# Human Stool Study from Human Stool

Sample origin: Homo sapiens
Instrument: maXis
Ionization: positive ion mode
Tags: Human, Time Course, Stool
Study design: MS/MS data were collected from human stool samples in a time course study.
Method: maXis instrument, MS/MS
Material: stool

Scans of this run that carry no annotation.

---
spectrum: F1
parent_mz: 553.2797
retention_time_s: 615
masses: [553.2804, 551.3575, 525.2878, 526.2942, 199.0976, 177.1164, 466.2201, 524.2670, 509.2584, 339.2086, 435.2166, 301.1399, 342.3070, 481.2543, 524.2259, 536.3966, 316.1913, 453.2723]
heights: [999, 505, 82, 69, 60, 52, 52, 51, 49, 48, 47, 44, 43, 42, 42, 42, 41, 41]

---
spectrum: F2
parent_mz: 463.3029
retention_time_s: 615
masses: [463.3022, 149.0972, 378.1923, 150.1056, 188.1103, 377.1872, 184.0162, 260.9774, 300.9580, 135.1226, 203.1019, 346.2327, 109.0993, 280.0975, 177.0828, 127.0364, 185.1141, 286.0638]
heights: [999, 116, 90, 87, 85, 84, 82, 81, 78, 77, 77, 76, 75, 75, 71, 69, 69, 69]

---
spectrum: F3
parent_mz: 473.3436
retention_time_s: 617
masses: [473.3436, 196.0603, 134.0619, 413.2027, 140.0711, 266.8025, 160.0387, 255.1213, 220.1164, 308.2152, 199.0696, 98.9847, 190.1715, 271.9276, 334.1729, 339.2795, 390.7869, 412.1972]
heights: [999, 159, 63, 58, 53, 52, 51, 50, 47, 46, 45, 44, 44, 44, 43, 43, 42, 42]

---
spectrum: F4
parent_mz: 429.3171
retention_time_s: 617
masses: [429.3188, 324.3266, 340.2198, 166.0963, 165.0918, 289.2163, 149.0311, 261.1239, 372.2068, 409.3127, 243.1775, 366.2995, 127.9977, 163.1480, 357.2276, 358.2383, 327.2363, 151.0755]
heights: [999, 102, 96, 79, 72, 72, 45, 44, 44, 44, 43, 42, 41, 41, 39, 39, 37, 37]

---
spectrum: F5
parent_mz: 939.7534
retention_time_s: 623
masses: [639.4872, 640.4911, 357.2313, 339.2204, 375.2419, 641.4909, 358.2346, 340.2239, 376.2449]
heights: [999, 421, 347, 203, 146, 82, 62, 37, 32]

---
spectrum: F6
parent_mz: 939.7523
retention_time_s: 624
masses: [639.4869, 357.2312, 640.4897, 339.2202, 375.2411, 641.4916, 358.2335, 340.2234, 376.2422]
heights: [999, 386, 374, 208, 158, 85, 61, 39, 32]

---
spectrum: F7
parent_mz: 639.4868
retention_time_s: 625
masses: [357.2300, 339.2196, 375.2416, 337.2701, 639.4839, 340.2232, 321.2077, 358.2345, 336.2155, 341.2092, 323.2544, 376.2447, 337.2249, 343.2177, 339.2841, 322.2061, 327.2227, 338.2749]
heights: [999, 889, 316, 248, 242, 240, 208, 184, 153, 147, 98, 91, 87, 80, 64, 58, 56, 54]

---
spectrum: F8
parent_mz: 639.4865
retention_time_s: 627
masses: [357.2309, 339.2188, 375.2366, 321.2100, 639.4824, 340.2253, 338.2732, 358.2341, 336.2137, 337.2677, 324.2564, 323.2558, 327.2295, 376.2444, 322.2108, 341.2123, 359.2371, 341.1660]
heights: [999, 984, 342, 302, 290, 214, 167, 166, 157, 152, 142, 142, 92, 75, 69, 65, 61, 55]

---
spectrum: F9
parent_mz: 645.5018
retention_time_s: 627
masses: [345.2370, 343.2207, 346.2408, 347.2483, 344.2371, 323.2506, 349.1770, 346.2897, 321.2088, 355.1908, 629.5449, 319.2214, 624.5031, 344.1752, 459.1977, 325.2005, 373.3695, 109.1003]
heights: [999, 181, 130, 80, 57, 46, 44, 31, 30, 29, 27, 26, 26, 25, 24, 24, 24, 23]

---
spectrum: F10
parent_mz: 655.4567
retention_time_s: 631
masses: [355.1913, 337.1813, 336.1764, 359.2551, 354.1907, 356.1976, 338.1844, 339.1825, 321.2414, 271.0826, 357.1917, 373.1891, 299.1143, 371.1891, 189.0034, 215.0563, 252.0804, 203.0203]
heights: [999, 856, 627, 273, 259, 239, 211, 208, 204, 190, 183, 167, 160, 131, 110, 109, 99, 96]

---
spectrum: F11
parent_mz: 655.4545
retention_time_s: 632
masses: [355.1902, 337.1806, 336.1741, 339.1813, 353.1778, 356.1938, 299.1144, 271.0809, 359.2534, 357.1957, 338.1828, 354.1921, 371.1868, 321.2386, 185.0123, 189.0045, 289.0973, 373.1920]
heights: [999, 966, 547, 295, 277, 262, 230, 225, 223, 221, 211, 207, 204, 181, 142, 131, 117, 113]

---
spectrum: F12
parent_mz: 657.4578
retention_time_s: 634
masses: [355.1909, 337.1812, 359.2547, 336.1758, 321.2391, 339.1821, 356.1953, 338.1826, 357.1936, 271.0816, 299.1146, 185.0145, 360.2568, 341.1789, 199.0243, 373.1887, 354.1917, 189.0045]
heights: [999, 826, 417, 394, 373, 358, 270, 181, 174, 170, 164, 163, 138, 135, 126, 114, 110, 107]

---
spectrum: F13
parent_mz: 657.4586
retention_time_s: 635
masses: [355.1916, 337.1803, 359.2530, 336.1762, 339.1825, 321.2405, 356.1946, 299.1137, 271.0876, 334.1637, 373.1938, 238.0644, 215.0348, 335.1651, 357.1970, 338.1834, 189.0065, 340.1821]
heights: [999, 896, 559, 433, 389, 308, 271, 249, 247, 230, 218, 196, 188, 172, 168, 162, 156, 150]

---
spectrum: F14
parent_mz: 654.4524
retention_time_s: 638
masses: [355.1921, 337.1812, 336.1759, 299.1129, 371.1874, 356.1956, 339.1849, 354.1907, 351.2462, 373.1885, 338.1820, 271.0836, 238.0633, 215.0573, 357.1920, 353.1859, 335.1695, 170.9947]
heights: [999, 791, 586, 308, 280, 262, 238, 230, 212, 173, 148, 143, 140, 140, 134, 128, 99, 95]

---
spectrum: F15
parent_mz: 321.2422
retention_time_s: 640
masses: [321.2375, 135.1172, 201.1617, 305.2486, 269.2228, 97.0649, 173.1344, 95.0839, 157.1065, 199.0956, 109.0997, 215.1751, 119.0831, 287.2322, 121.1044, 219.1197, 107.0845, 145.1004]
heights: [999, 206, 170, 157, 139, 113, 110, 107, 105, 99, 94, 93, 92, 86, 85, 85, 81, 81]

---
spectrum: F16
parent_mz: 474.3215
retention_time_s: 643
masses: [196.0603, 178.0500, 160.0388, 197.0632, 153.0418, 134.0598, 179.0527, 132.0455, 135.0324, 161.0430, 104.0500]
heights: [999, 577, 384, 99, 72, 72, 65, 48, 33, 27, 26]

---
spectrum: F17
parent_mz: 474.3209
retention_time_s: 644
masses: [196.0602, 178.0502, 160.0395, 197.0627, 134.0606, 132.0447, 161.0423, 179.0545, 104.0493, 153.0426, 135.0313]
heights: [999, 532, 327, 130, 77, 72, 61, 57, 35, 35, 25]

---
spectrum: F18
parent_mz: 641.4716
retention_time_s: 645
masses: [343.2221, 344.2246, 321.2409, 341.2075, 299.2549, 345.2354, 123.1175, 322.2418, 345.2124, 377.2230, 327.2191, 287.2687, 253.2620, 337.1991, 177.1103, 342.2017, 323.2893, 347.2557]
heights: [999, 283, 111, 87, 56, 47, 45, 43, 32, 28, 27, 27, 25, 25, 24, 23, 22, 21]

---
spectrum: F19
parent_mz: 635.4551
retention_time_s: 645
masses: [355.2153, 373.2280, 337.2053, 321.2401, 635.4586, 356.2208, 338.2060, 327.2292, 374.2252, 322.2408, 335.2509, 335.1265, 336.1262, 328.2345, 339.1993, 121.1003, 357.2223, 323.2429]
heights: [999, 645, 450, 378, 255, 205, 191, 91, 88, 76, 72, 71, 65, 56, 56, 51, 51, 50]

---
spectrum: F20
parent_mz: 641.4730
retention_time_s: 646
masses: [343.2211, 344.2250, 321.2372, 299.2572, 345.2370, 343.2798, 341.2108, 323.3004, 345.2059, 337.2071, 281.2634, 344.2850, 339.2128, 133.0835, 346.2277, 355.2164, 322.2399, 340.2838]
heights: [999, 242, 140, 80, 74, 55, 55, 54, 47, 46, 39, 37, 34, 34, 28, 28, 27, 27]

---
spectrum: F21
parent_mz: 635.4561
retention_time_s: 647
masses: [355.2150, 321.2384, 337.2051, 373.2232, 635.4551, 356.2214, 338.2030, 357.2230, 322.2464, 299.2603, 355.2879, 374.2341, 337.2616, 633.4295, 135.1159, 335.2480, 335.1667, 336.1327]
heights: [999, 525, 479, 363, 213, 163, 103, 97, 94, 85, 78, 66, 61, 60, 57, 57, 54, 49]

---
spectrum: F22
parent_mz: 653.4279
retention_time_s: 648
masses: [371.1877, 373.1871, 355.1786, 353.1787, 374.1887, 653.4266, 372.1905, 375.1835, 289.0909, 271.0866, 391.1992, 370.1915, 354.1819, 352.1672, 217.0525, 350.1531, 651.4157, 321.2360]
heights: [999, 874, 476, 421, 261, 261, 258, 212, 211, 202, 195, 192, 188, 187, 162, 145, 139, 128]

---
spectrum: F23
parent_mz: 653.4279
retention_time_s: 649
masses: [371.1883, 373.1880, 215.0574, 353.1745, 355.1790, 321.2393, 372.1885, 375.1810, 653.4276, 271.0822, 370.1877, 299.1143, 356.1778, 374.1873, 357.1732, 273.0783, 352.1724, 354.1823]
heights: [999, 739, 402, 387, 317, 311, 306, 256, 230, 212, 182, 164, 158, 157, 147, 142, 136, 134]

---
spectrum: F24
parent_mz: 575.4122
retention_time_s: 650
masses: [575.4091, 321.2373, 499.1638, 277.1444, 322.2381, 119.0853, 502.7096, 441.2939, 350.0101, 346.1421, 215.0556, 490.2124, 206.0228, 373.2152, 538.5854, 379.0718, 441.1742, 133.0811]
heights: [999, 149, 43, 41, 40, 37, 37, 36, 35, 35, 34, 34, 32, 31, 31, 31, 31, 30]

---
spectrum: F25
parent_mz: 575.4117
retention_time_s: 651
masses: [575.4114, 321.2389, 277.1378, 371.1812, 235.0681, 355.2238, 373.2237, 230.0825, 279.2132, 158.9606, 275.0735, 279.1534, 277.2167, 347.3044, 233.1591, 217.1186, 315.1212, 560.2593]
heights: [999, 174, 54, 54, 53, 52, 50, 46, 46, 44, 44, 44, 43, 43, 42, 41, 41, 41]

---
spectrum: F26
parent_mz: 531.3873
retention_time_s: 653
masses: [531.3853, 189.1259, 355.2101, 373.2189, 349.1873, 247.8963, 428.6956, 146.9790, 185.0315, 178.0541, 521.9205, 389.7386, 121.1025, 374.2730, 529.2369, 263.0496, 321.2328, 125.0963]
heights: [999, 35, 34, 34, 33, 30, 30, 28, 28, 28, 27, 27, 26, 26, 26, 26, 26, 25]

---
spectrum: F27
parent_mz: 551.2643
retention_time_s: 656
masses: [551.2639, 523.2686, 495.2690, 524.2752, 515.2822, 321.2368, 509.2462, 495.3385, 533.3022, 516.2947, 355.2109, 377.2357, 508.2338, 534.3091, 496.2788, 361.2025, 174.1168, 451.2438]
heights: [999, 441, 251, 133, 115, 88, 83, 80, 80, 78, 77, 77, 70, 69, 67, 66, 60, 60]

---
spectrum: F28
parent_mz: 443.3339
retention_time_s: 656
masses: [443.3325, 165.0907, 441.2994, 137.0961, 373.2313, 146.0612, 338.2010, 70.0293, 164.1091, 377.2705, 175.1386, 149.1328, 166.9734, 328.2293, 355.2186, 207.0417, 193.2152, 270.1375]
heights: [999, 100, 56, 48, 46, 40, 31, 29, 28, 28, 28, 28, 28, 28, 28, 27, 27, 27]

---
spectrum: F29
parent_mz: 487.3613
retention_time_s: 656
masses: [487.3616, 485.3611, 373.2257, 355.2155, 484.3517, 485.2988, 337.2057, 322.2428, 261.1794, 313.2662, 248.2092, 284.1494, 321.2381, 186.1036, 330.1660, 455.7539, 191.1485, 366.2198]
heights: [999, 184, 142, 99, 86, 86, 71, 66, 63, 63, 61, 60, 60, 57, 57, 57, 56, 55]

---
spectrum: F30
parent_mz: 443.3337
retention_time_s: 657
masses: [443.3329, 165.0905, 355.2159, 261.1364, 337.2043, 233.1501, 254.1381, 422.2704, 259.1679, 352.6743, 138.0007, 423.2848, 196.9188, 133.1070, 260.1689, 161.0123, 211.0952, 249.1404]
heights: [999, 250, 68, 67, 51, 44, 41, 41, 39, 36, 35, 33, 31, 31, 29, 29, 29, 29]

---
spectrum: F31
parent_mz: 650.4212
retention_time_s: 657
masses: [371.1879, 321.2367, 353.1797, 352.1710, 373.1867, 372.1886, 355.1773, 350.1498, 370.1919, 391.1958, 215.0573, 350.2651, 349.2343, 351.1763, 647.4342, 322.2412, 650.4303, 343.2250]
heights: [999, 599, 559, 464, 456, 436, 354, 344, 299, 275, 265, 244, 224, 216, 207, 200, 199, 194]

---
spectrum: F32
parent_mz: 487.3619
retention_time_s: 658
masses: [487.3583, 355.2115, 485.3628, 337.2097, 321.2363, 135.1158, 291.2613, 224.1752, 384.2134, 286.0908, 132.0877, 365.1120, 377.1652, 404.2854, 159.0910, 485.5663, 390.2584, 337.2506]
heights: [999, 337, 281, 175, 98, 92, 89, 88, 88, 86, 85, 83, 83, 83, 82, 82, 81, 80]

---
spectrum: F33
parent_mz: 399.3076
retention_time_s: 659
masses: [399.3073, 355.2135, 191.0103, 141.1357, 137.0567, 149.1355, 254.1081, 161.1341, 287.0868, 186.9997, 173.0283, 176.9858, 284.1430, 155.9874, 172.1336, 253.1472, 185.0056, 155.0045]
heights: [999, 158, 119, 109, 105, 96, 96, 88, 87, 83, 81, 77, 74, 70, 70, 70, 69, 66]

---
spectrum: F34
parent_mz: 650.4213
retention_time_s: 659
masses: [371.1870, 321.2390, 353.1801, 352.1667, 215.0576, 372.1847, 373.1863, 243.0505, 350.1514, 283.0820, 349.2462, 271.0825, 350.2670, 351.2406, 647.4286, 648.4121, 370.1868, 391.2004]
heights: [999, 315, 256, 195, 185, 169, 162, 149, 134, 113, 108, 105, 99, 99, 95, 92, 90, 90]

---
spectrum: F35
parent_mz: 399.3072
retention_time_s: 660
masses: [399.3077, 355.2145, 190.9947, 259.0638, 217.1108, 217.0511, 215.0357, 129.0261, 152.9930, 154.0495, 126.0161, 105.0730, 174.0015, 295.3189, 234.0888, 357.1078, 103.0534, 117.9648]
heights: [999, 160, 129, 125, 123, 107, 103, 92, 92, 92, 91, 87, 87, 87, 84, 84, 82, 81]

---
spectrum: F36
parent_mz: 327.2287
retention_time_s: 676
masses: [327.2278, 303.1776, 233.8912, 152.9979, 153.0274, 222.0849, 254.9880, 155.1494, 261.8870, 96.9577, 100.9636, 228.0969, 217.8955, 281.1897, 261.1541, 125.0963, 165.1625, 173.9884]
heights: [999, 101, 95, 94, 92, 90, 89, 83, 82, 80, 78, 78, 77, 77, 76, 73, 73, 73]

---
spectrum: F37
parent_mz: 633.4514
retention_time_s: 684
masses: [633.4532, 327.2253, 238.0962, 168.0697, 500.3777, 249.0556, 319.1981, 314.1062, 280.2774, 207.9534, 229.0438, 341.0836, 175.0916, 184.8911, 124.9984, 304.1912, 590.1389, 273.1815]
heights: [999, 128, 104, 102, 101, 99, 97, 95, 92, 91, 91, 88, 87, 87, 85, 85, 85, 84]

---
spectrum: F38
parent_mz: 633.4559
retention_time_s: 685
masses: [633.4535, 302.1355, 396.2012, 624.3552, 426.2261, 349.9995, 195.1212, 121.0632, 211.0117, 124.0382, 343.1989, 328.1507, 243.0631, 244.1335, 319.1642, 324.1946, 365.2871, 268.2106]
heights: [999, 187, 170, 168, 162, 160, 158, 147, 147, 145, 143, 141, 138, 138, 136, 136, 136, 134]

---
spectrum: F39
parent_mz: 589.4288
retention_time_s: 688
masses: [589.4290, 301.1377, 294.2171, 305.2380, 321.2351, 165.0861, 585.8252, 180.0954, 356.0161, 318.6957, 229.1221, 162.0206, 393.3537, 433.9968, 277.2210, 303.2297, 307.1941, 285.2243]
heights: [999, 152, 115, 107, 103, 102, 100, 98, 95, 94, 92, 91, 91, 91, 88, 88, 88, 87]

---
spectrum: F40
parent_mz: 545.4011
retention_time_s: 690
masses: [545.4005, 335.1881, 343.2238, 219.0417, 193.9458, 287.2354, 542.9732, 294.7015, 305.0796, 312.7972, 319.1963, 299.1255, 105.0691, 238.9744, 227.0388, 326.0800, 456.7442, 486.9696]
heights: [999, 92, 86, 83, 79, 74, 74, 70, 70, 69, 69, 68, 67, 67, 66, 65, 65, 64]

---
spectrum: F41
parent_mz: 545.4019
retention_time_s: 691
masses: [545.4046, 321.2344, 501.3254, 169.0556, 171.9861, 268.1097, 319.2069, 158.0325, 287.8758, 343.2237, 255.0518, 120.0810, 181.0703, 379.8508, 255.1058, 502.1971, 282.1275, 448.2284]
heights: [999, 137, 104, 93, 87, 87, 84, 83, 83, 83, 80, 79, 79, 79, 78, 78, 77, 77]

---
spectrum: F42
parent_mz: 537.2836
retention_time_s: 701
masses: [537.2854, 509.2902, 437.2682, 510.2923, 522.2606, 463.2507, 508.2450, 449.2357, 523.2670, 421.2353, 409.2487, 524.2591, 435.2483, 509.3697, 401.2697, 535.4583, 186.0279, 454.8256]
heights: [999, 554, 200, 167, 111, 86, 82, 73, 69, 63, 61, 56, 53, 50, 50, 48, 48, 48]

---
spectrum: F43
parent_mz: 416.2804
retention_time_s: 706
masses: [136.0395, 152.0357, 109.1010, 154.0511, 258.1084, 134.0245, 165.0901, 149.0994, 204.0638, 232.0966, 246.1093, 180.0302, 95.0863, 218.0797, 121.1005, 123.1172, 315.1887, 119.0878]
heights: [999, 610, 409, 262, 241, 240, 229, 228, 225, 220, 217, 213, 199, 195, 189, 189, 187, 172]

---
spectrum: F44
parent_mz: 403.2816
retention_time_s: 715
masses: [403.2805, 245.2430, 178.0283, 393.9681, 282.1302, 315.8661, 239.1429, 401.2745, 343.1861, 151.0768, 181.0459, 223.0099, 225.0300, 401.3907, 159.0458, 188.0284, 297.7697, 319.1998]
heights: [999, 154, 129, 124, 123, 121, 120, 118, 110, 108, 108, 101, 101, 101, 98, 98, 98, 96]

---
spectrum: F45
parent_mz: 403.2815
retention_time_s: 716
masses: [403.2809, 177.1250, 337.2092, 401.2833, 153.0396, 201.1249, 139.0065, 191.0881, 340.2539, 219.0059, 109.1051, 385.9333, 147.9870, 107.0833, 301.1510, 143.0786, 200.0945, 119.9587]
heights: [999, 185, 184, 139, 120, 118, 117, 115, 115, 113, 112, 112, 110, 108, 108, 106, 106, 105]

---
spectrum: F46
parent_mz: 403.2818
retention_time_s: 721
masses: [403.2812, 343.2596, 344.2621, 136.0462, 189.1304, 211.2221, 245.2399, 327.2271, 296.1631, 155.8408, 163.1555, 134.0239, 156.9943, 271.1118, 337.2048, 138.0660, 246.1902, 110.1074]
heights: [999, 78, 57, 56, 41, 41, 41, 40, 39, 35, 35, 34, 33, 33, 33, 32, 32, 31]

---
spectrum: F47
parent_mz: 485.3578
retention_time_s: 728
masses: [485.3626, 378.3179, 339.1820, 169.0141, 201.9237, 291.2478, 268.8456, 174.9837, 270.9453, 182.8855, 228.0130, 243.1466, 193.0195, 428.7328, 154.0447, 221.9784, 243.0413, 466.2986]
heights: [999, 134, 115, 107, 95, 90, 89, 86, 86, 85, 85, 85, 83, 83, 82, 82, 82, 82]

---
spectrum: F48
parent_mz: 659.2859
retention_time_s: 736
masses: [659.2865, 588.1223, 639.3029, 351.2545, 583.2552, 377.2632, 594.3427, 268.0901, 102.0692, 264.2602, 302.1509, 357.2022, 443.1632, 503.3167, 527.1701, 608.2389, 393.1960, 657.4493]
heights: [999, 162, 116, 109, 101, 95, 91, 80, 79, 78, 78, 76, 76, 76, 76, 76, 75, 75]

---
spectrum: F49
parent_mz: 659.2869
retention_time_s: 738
masses: [659.2863, 301.1378, 657.4232, 248.2219, 377.2676, 239.0816, 450.1953, 145.0972, 299.0439, 328.2260, 282.2908, 341.3037, 242.0815, 394.1027, 584.2726, 147.1589, 178.0523, 392.2950]
heights: [999, 193, 127, 111, 111, 108, 106, 103, 102, 102, 100, 99, 96, 94, 94, 93, 93, 91]

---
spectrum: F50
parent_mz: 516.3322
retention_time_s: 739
masses: [160.0394, 178.0493, 238.0710, 134.0612, 196.0600, 161.0425, 132.0451, 239.0755, 162.0471, 144.0543, 135.0634, 104.0498, 220.0594, 107.0916, 240.0863, 153.0440, 415.3026, 132.0774]
heights: [999, 532, 460, 391, 145, 135, 109, 84, 51, 51, 41, 38, 36, 32, 32, 31, 31, 29]

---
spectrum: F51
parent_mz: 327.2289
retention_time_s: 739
masses: [327.2292, 217.8883, 228.8977, 253.9069, 325.2145, 220.8689, 122.1042, 215.8840, 288.2263, 159.0727, 98.9663, 105.0710, 135.1228, 184.0863, 158.9958, 285.2777, 142.9836, 283.7890]
heights: [999, 153, 142, 141, 138, 116, 115, 102, 99, 98, 97, 95, 95, 94, 92, 92, 88, 88]

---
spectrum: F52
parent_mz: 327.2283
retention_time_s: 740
masses: [327.2291, 215.8882, 325.2160, 233.8929, 132.0901, 93.0732, 98.0785, 98.9763, 260.1754, 263.0529, 249.1467, 281.0499, 194.8685, 185.1370, 235.9173, 241.8806, 269.1325, 197.1058]
heights: [999, 156, 153, 151, 123, 120, 120, 117, 106, 103, 100, 98, 97, 95, 95, 94, 94, 92]

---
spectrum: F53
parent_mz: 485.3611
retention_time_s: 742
masses: [485.3593, 125.0607, 99.0415, 161.1307, 454.2873, 434.2284, 483.3423, 186.8910, 466.2105, 468.3416, 193.9704, 388.9935, 244.0587, 250.0731, 140.0741, 483.3919, 156.0744, 255.2199]
heights: [999, 160, 117, 102, 102, 97, 95, 94, 94, 94, 92, 92, 90, 90, 88, 88, 87, 87]

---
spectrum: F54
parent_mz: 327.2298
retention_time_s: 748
masses: [327.2282, 243.8923, 135.1205, 325.2132, 203.8859, 220.8687, 232.8650, 139.1145, 109.0651, 119.0832, 218.8869, 265.2495, 140.0704, 151.1473, 269.1846, 138.1269, 163.1482, 176.9851]
heights: [999, 134, 130, 117, 104, 103, 103, 102, 99, 98, 91, 91, 86, 86, 83, 81, 81, 80]

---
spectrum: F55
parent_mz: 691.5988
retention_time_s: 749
masses: [691.5997, 321.2403, 322.2454, 159.1112, 321.9114, 621.7053, 215.1870, 530.9692, 393.2876, 365.3134, 286.2422, 333.1928, 351.2528, 274.2271, 428.7493, 461.1725, 273.1879, 383.7540]
heights: [999, 615, 95, 87, 74, 69, 66, 63, 62, 61, 59, 58, 58, 56, 55, 55, 54, 53]

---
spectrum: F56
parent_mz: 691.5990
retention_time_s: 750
masses: [691.5986, 321.2402, 322.2413, 379.2847, 351.2525, 323.2460, 616.3586, 117.0938, 347.3192, 461.1636, 169.1949, 169.0527, 391.2088, 184.0917, 249.2438, 340.1734, 434.7958, 627.9803]
heights: [999, 714, 154, 88, 77, 72, 61, 54, 53, 53, 50, 49, 49, 48, 48, 48, 48, 48]

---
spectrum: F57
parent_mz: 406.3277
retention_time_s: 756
masses: [136.0390, 360.3246, 184.0771, 388.2823, 137.0430, 154.0478, 153.0409, 110.0626, 318.2057, 339.2218, 239.0288, 108.0447, 370.2766, 113.0017, 117.0358, 169.0199, 154.9638, 178.1222]
heights: [999, 642, 303, 196, 167, 165, 164, 163, 160, 149, 143, 135, 126, 116, 108, 106, 101, 98]

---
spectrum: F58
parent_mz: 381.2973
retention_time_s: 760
masses: [185.0104, 170.9955, 174.9898, 199.0257, 203.0188, 189.0037, 181.0502, 157.0164, 142.9994, 167.0374, 172.9939, 187.0045, 176.9867, 153.0209, 131.0014, 199.0012, 213.0400, 201.0186]
heights: [999, 779, 683, 638, 547, 522, 480, 471, 442, 429, 409, 372, 365, 358, 315, 284, 281, 274]

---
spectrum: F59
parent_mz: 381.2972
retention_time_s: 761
masses: [170.9955, 185.0116, 189.0053, 174.9906, 131.0009, 203.0194, 181.0512, 199.0016, 199.0240, 184.9861, 205.0163, 200.9970, 153.0221, 167.0354, 190.9993, 152.9964, 176.9844, 201.0212]
heights: [999, 995, 887, 600, 490, 471, 459, 440, 412, 402, 372, 350, 316, 311, 300, 297, 291, 263]

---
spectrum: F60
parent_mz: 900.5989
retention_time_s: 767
masses: [492.3094, 493.3107, 355.2644, 357.2772, 508.3044, 321.2546, 864.5725, 339.2678, 866.5864, 865.5803, 236.0961, 492.3727, 848.5710, 309.2570, 215.1750, 356.2652, 337.2490, 509.3109]
heights: [999, 393, 329, 286, 216, 174, 170, 138, 138, 107, 104, 98, 98, 96, 92, 81, 75, 72]

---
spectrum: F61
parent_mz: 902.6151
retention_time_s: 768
masses: [492.3104, 493.3146, 339.2667, 494.3130, 508.3092, 357.2791, 355.2632, 321.2632, 864.5712, 337.2482, 309.2579, 338.2638, 356.2588, 295.2389, 215.1794, 340.2751, 848.5886, 509.3042]
heights: [999, 494, 298, 205, 160, 142, 114, 99, 82, 76, 75, 61, 61, 58, 55, 55, 52, 50]

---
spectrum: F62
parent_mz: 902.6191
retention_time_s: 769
masses: [492.3113, 493.3157, 508.3043, 865.5811, 357.2774, 339.2688, 864.5683, 355.2629, 309.2545, 337.2521, 245.1501, 215.1856, 494.3141, 711.5179, 356.2683, 492.3855, 201.1657, 885.6140]
heights: [999, 287, 168, 104, 91, 79, 79, 74, 73, 72, 67, 67, 64, 63, 59, 58, 56, 54]

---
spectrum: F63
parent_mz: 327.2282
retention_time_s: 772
masses: [327.2279, 233.8985, 243.8803, 232.8656, 210.8812, 117.9591, 220.8674, 222.8586, 202.8699, 238.8748, 213.8795, 47.9530, 176.8527, 181.0245, 115.9688, 284.1270, 126.0272, 130.0713]
heights: [999, 196, 135, 126, 118, 115, 113, 106, 105, 90, 89, 86, 82, 80, 79, 79, 76, 75]

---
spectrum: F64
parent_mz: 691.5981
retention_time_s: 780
masses: [691.5989, 321.2391, 322.2412, 323.2415, 327.2263, 279.2308, 166.0884, 159.0056, 680.9825, 298.7754, 395.2553, 172.0821, 172.1056, 191.1842, 158.9630, 299.2532, 166.1089, 341.1454]
heights: [999, 777, 218, 90, 83, 71, 67, 66, 66, 59, 57, 55, 55, 51, 50, 50, 49, 49]

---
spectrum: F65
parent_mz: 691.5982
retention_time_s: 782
masses: [691.6025, 321.2380, 322.2417, 366.1909, 323.2550, 184.0699, 644.0107, 153.1256, 327.2343, 282.2691, 279.2462, 365.7993, 391.3211, 354.2659, 137.1426, 427.2188, 141.1425, 505.0652]
heights: [999, 675, 91, 81, 62, 61, 59, 58, 57, 55, 53, 53, 53, 51, 51, 50, 49, 49]

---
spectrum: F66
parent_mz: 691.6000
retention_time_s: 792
masses: [321.2395, 691.5986, 322.2426, 321.2987]
heights: [999, 978, 152, 23]

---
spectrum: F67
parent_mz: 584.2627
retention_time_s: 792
masses: [299.1388, 286.1294, 300.1411, 584.2632, 287.1344, 297.1242, 271.1449, 269.1010, 284.1137, 511.2355, 301.1499, 211.0885, 224.1049, 271.1065, 227.1182, 285.1207, 257.1266, 253.1338]
heights: [999, 321, 231, 89, 67, 64, 54, 51, 49, 47, 41, 37, 33, 31, 27, 26, 24, 23]

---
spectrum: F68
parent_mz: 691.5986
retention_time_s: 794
masses: [691.5992, 321.2398, 322.2427, 323.2502, 513.1347, 116.9498, 689.4836, 419.7219, 205.1054, 205.1281, 321.1808, 273.7731, 153.9782, 300.2621, 464.3625, 217.1393, 677.0059, 92.0787]
heights: [999, 682, 187, 42, 23, 22, 22, 20, 19, 19, 19, 19, 18, 18, 18, 17, 17, 17]

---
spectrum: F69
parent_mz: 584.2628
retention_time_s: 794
masses: [299.1392, 286.1309, 300.1419, 297.1261, 584.2624, 227.1157, 211.0885, 287.1320, 301.1517, 271.1102, 271.1439, 213.1002, 210.0903, 494.2183, 225.0960, 119.0869, 269.1030, 240.1203]
heights: [999, 266, 129, 83, 77, 62, 52, 46, 46, 43, 40, 38, 33, 33, 33, 32, 31, 30]

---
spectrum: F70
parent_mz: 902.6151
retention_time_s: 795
masses: [492.3111, 493.3142, 339.2683, 357.2790, 321.2558, 510.3217, 884.6007, 848.5826, 494.3174, 340.2726, 866.5932, 215.1776, 849.5922, 902.6094, 885.6049, 358.2781, 229.1566, 201.1614]
heights: [999, 313, 157, 89, 86, 70, 70, 54, 52, 43, 39, 34, 34, 33, 31, 31, 26, 25]

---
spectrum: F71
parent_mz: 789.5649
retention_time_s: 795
masses: [789.5635, 358.2786, 415.2759, 397.2679, 433.3021, 184.0745, 398.2674, 341.1497, 381.1418, 384.1670, 511.2138, 91.0554, 359.2842, 383.4388, 507.2351, 619.1557, 156.1614, 501.9084]
heights: [999, 90, 81, 77, 52, 44, 37, 33, 32, 32, 31, 30, 30, 29, 29, 29, 29, 29]

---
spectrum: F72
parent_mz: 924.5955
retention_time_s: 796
masses: [924.6002, 532.2999, 870.3728, 170.0883, 922.3450, 201.1562, 515.3074, 341.2415, 403.9101, 853.3914, 803.1241, 473.2975, 922.6076, 519.1816, 539.3245, 922.0250, 339.2635, 399.1066]
heights: [999, 67, 38, 32, 29, 28, 28, 28, 27, 26, 26, 26, 26, 25, 25, 25, 24, 24]

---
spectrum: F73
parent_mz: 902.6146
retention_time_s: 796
masses: [492.3113, 493.3147, 339.2686, 357.2803, 866.5913, 494.3175, 848.5812, 510.3203, 321.2592, 867.5974, 340.2673, 884.5998, 236.0906, 849.5844, 330.1684, 358.2777, 902.6102, 474.2994]
heights: [999, 314, 170, 113, 64, 53, 50, 48, 45, 39, 38, 37, 34, 34, 29, 24, 24, 22]

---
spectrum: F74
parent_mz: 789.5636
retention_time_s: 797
masses: [789.5613, 357.2838, 397.2736, 605.5506, 415.2751, 158.9632, 416.1781, 355.3335, 510.3151, 221.1499, 264.3181, 409.3170, 416.2964, 787.5276, 277.2075, 463.0482, 503.1870, 207.7928]
heights: [999, 110, 97, 77, 74, 51, 49, 49, 49, 46, 46, 46, 46, 46, 45, 45, 44, 43]
